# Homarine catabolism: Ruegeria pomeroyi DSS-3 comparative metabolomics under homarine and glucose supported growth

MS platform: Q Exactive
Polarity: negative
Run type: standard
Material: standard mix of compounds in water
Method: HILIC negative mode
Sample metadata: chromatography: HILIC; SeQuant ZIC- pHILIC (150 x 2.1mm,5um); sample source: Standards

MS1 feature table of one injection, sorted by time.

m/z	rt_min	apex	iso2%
137.9398	14.16	1.1e5	-
116.0243	14.16	7.5e4	-
140.9738	14.17	1.8e5	-
139.9691	14.17	1.1e5	-
226.8238	14.17	7.9e4	-
129.0546	14.17	7.2e4	-
227.2013	14.17	6.6e4	-
81.9519	14.17	6.1e4	-
123.9594	14.17	5.9e4	-
89.0232	14.17	5.6e4	-
216.8964	14.19	2.8e5	-
88.9868	14.19	2.2e5	-
305.0687	14.19	1.8e5	-
152.9166	14.19	1.7e5	-
612.1473	14.19	1.2e5	-
97.9582	14.21	3.1e5	-
61.1154	14.21	2.8e5	-
470.8841	14.21	1.0e5	-
117.0910	14.21	8.9e4	-
434.8141	14.21	8.2e4	-
216.9089	14.22	3.1e5	-
314.8645	14.22	2.0e5	-
61.0044	14.22	8.0e4	-
196.9311	14.22	7.7e4	-
98.9631	14.24	3.0e5	-
61.0168	14.24	1.2e5	-
669.0607	14.24	7.8e4	-
409.0010	14.24	6.8e4	-
176.9160	14.24	5.3e4	-
88.0028	14.25	1.5e5	-
115.0389	14.25	9.0e4	-
61.0258	14.25	8.7e4	-
134.0462	14.25	6.9e4	-
61.0269	14.27	8.4e4	-
115.0025	14.27	4.9e4	-
61.0360	14.29	1.3e5	-
195.9262	14.29	9.2e4	-
138.9366	14.30	1.0e5	-
100.9449	14.30	6.6e4	-
314.8760	14.30	4.9e4	-
214.0801	14.32	1.2e5	-
97.9631	14.32	5.6e4	-
336.8463	14.33	7.6e4	-
149.0082	14.33	7.0e4	-
133.0396	14.35	5.4e4	-
61.0169	14.36	1.8e5	-
232.8741	14.36	8.4e4	-
165.0185	14.36	7.0e4	-
61.0049	14.36	5.4e4	-
175.9362	14.38	5.7e4	-
218.8933	14.38	5.0e4	-
96.9413	14.38	4.8e4	-
61.0082	14.38	4.6e4	-
256.8770	14.38	4.4e4	-
105.9347	14.40	5.9e4	-
67.0289	14.41	7.7e4	-
68.9945	14.41	5.5e4	-
171.1018	14.41	5.3e4	-
123.9009	14.41	3.8e4	-
270.9254	14.43	1.8e5	-
252.9146	14.43	1.8e5	-
107.0370	14.43	4.9e4	-
166.9648	14.44	2.2e5	-
214.0802	14.44	9.9e4	-
227.2014	14.44	4.1e4	-
296.8694	14.44	4.0e4	-
148.0507	14.46	3.4e5	-
92.0242	14.46	3.3e5	-
131.0353	14.46	3.2e5	-
171.0668	14.46	2.6e5	-
157.0511	14.46	2.2e5	-
186.0778	14.46	2.1e5	-
159.0667	14.46	2.1e5	-
118.0399	14.46	2.0e5	-
147.0666	14.46	2.0e5	-
175.0617	14.46	2.0e5	-
108.0192	14.46	1.7e5	-
149.0458	14.46	1.5e5	-
93.0082	14.46	1.3e5	-
146.0714	14.46	1.2e5	-
90.0085	14.46	1.1e5	-
160.0507	14.46	1.0e5	-
144.0557	14.46	1.0e5	-
116.0243	14.46	9.8e4	-
187.0618	14.46	9.7e4	-
238.8785	14.46	9.1e4	-
84.0191	14.46	8.9e4	-
166.0613	14.46	8.6e4	-
119.0239	14.46	8.1e4	-
173.0459	14.46	8.1e4	-
184.0621	14.46	7.6e4	-
108.0385	14.46	7.1e4	-
98.0347	14.46	6.8e4	-
185.0824	14.46	6.8e4	-
140.0455	14.46	6.8e4	-
191.0569	14.46	6.8e4	-
135.0302	14.46	6.6e4	-
89.0133	14.46	5.9e4	-
201.0775	14.46	5.8e4	-
183.0668	14.46	5.7e4	-
210.0781	14.46	5.6e4	-
204.0887	14.46	5.5e4	-
160.0620	14.46	5.4e4	-
225.0889	14.46	5.3e4	-
178.0614	14.46	5.1e4	-
203.0933	14.46	4.8e4	-
191.0933	14.46	4.7e4	-
112.0391	14.46	4.3e4	-
115.0753	14.48	2.0e5	-
176.9319	14.51	1.1e5	-
158.0464	14.51	4.2e4	-
237.1242	14.52	7.4e4	-
242.9041	14.52	6.2e4	-
210.9077	14.52	4.1e4	-
194.9300	14.54	6.7e4	-
129.0294	14.54	4.5e4	-
96.9762	14.56	1.4e5	-
119.0603	14.56	5.9e4	-
135.0665	14.56	5.3e4	-
200.0936	14.56	4.6e4	-
252.9210	14.57	3.9e4	-
111.0076	14.62	4.5e4	-
61.0168	14.64	5.9e4	-
126.9875	14.65	5.2e4	-
212.9887	14.67	1.4e5	-
230.9994	14.67	6.0e4	-
234.9228	14.67	5.0e4	-
122.0348	14.71	3.1e5	-
107.0239	14.71	1.9e5	-
189.0775	14.71	1.5e5	-
202.0728	14.71	1.1e5	-
172.0621	14.71	1.0e5	-
228.0886	14.71	8.8e4	-
69.0081	14.71	8.7e4	-
216.0886	14.71	8.5e4	-
161.0824	14.71	7.7e4	-
120.0192	14.71	5.6e4	-
204.0886	14.71	5.6e4	-
94.0034	14.71	5.6e4	-
135.0665	14.71	5.2e4	-
188.0572	14.71	4.6e4	-
178.0614	14.71	4.6e4	-
205.0725	14.71	4.6e4	-
174.0776	14.71	4.3e4	-
159.0302	14.71	4.2e4	-
148.0619	14.71	4.2e4	-
110.0236	14.71	4.0e4	-
243.0999	14.71	3.8e4	-
84.9894	14.72	3.9e4	-
214.0804	14.75	1.0e5	-
93.9718	14.77	4.3e4	-
98.9478	14.79	1.5e5	-
172.9571	14.80	3.5e5	-
61.0263	14.82	4.3e4	-
137.0458	14.82	4.0e4	-
188.0570	14.82	3.9e4	-
226.8225	14.82	3.7e4	-
61.0023	14.85	9.3e4	-
82.0479	14.86	3.8e4	-
154.9464	14.90	1.2e5	-
61.0169	14.90	9.4e4	-
71.0126	14.90	4.0e4	-
188.9538	14.91	4.0e4	-
195.9053	14.95	4.3e4	-
103.0389	14.98	4.5e4	-
191.9750	14.98	3.8e4	-
61.0029	14.99	7.5e4	-
61.0165	14.99	7.1e4	-
160.8918	14.99	5.3e4	-
115.0057	14.99	4.2e4	-
200.0936	15.01	6.5e4	-
191.0933	15.01	4.5e4	-
61.0269	15.01	4.5e4	-
240.8705	15.04	2.3e5	-
158.0464	15.04	3.7e4	-
237.8710	15.06	1.4e5	-
239.8710	15.06	7.6e4	-
92.0323	15.06	3.9e4	-
236.8701	15.07	1.0e5	-
174.0665	15.07	7.2e4	-
96.9836	15.07	4.6e4	-
204.0886	15.07	3.9e4	-
238.8699	15.09	1.4e5	-
61.0141	15.09	6.1e4	-
173.9566	15.09	4.5e4	-
156.8940	15.09	4.0e4	-
126.0298	15.09	3.6e4	-
162.8925	15.10	6.8e4	-
234.8718	15.12	1.2e5	-
164.8947	15.12	3.8e4	-
242.8728	15.15	8.6e4	-
159.8930	15.17	7.2e4	-
61.0271	15.17	4.7e4	-
214.9332	15.17	4.5e4	-
318.5118	15.17	4.1e4	-
90.0085	15.18	1.5e5	-
135.0553	15.18	8.4e4	-
196.0622	15.18	6.4e4	-
638.0311	15.18	5.7e4	-
135.0665	15.18	5.1e4	-
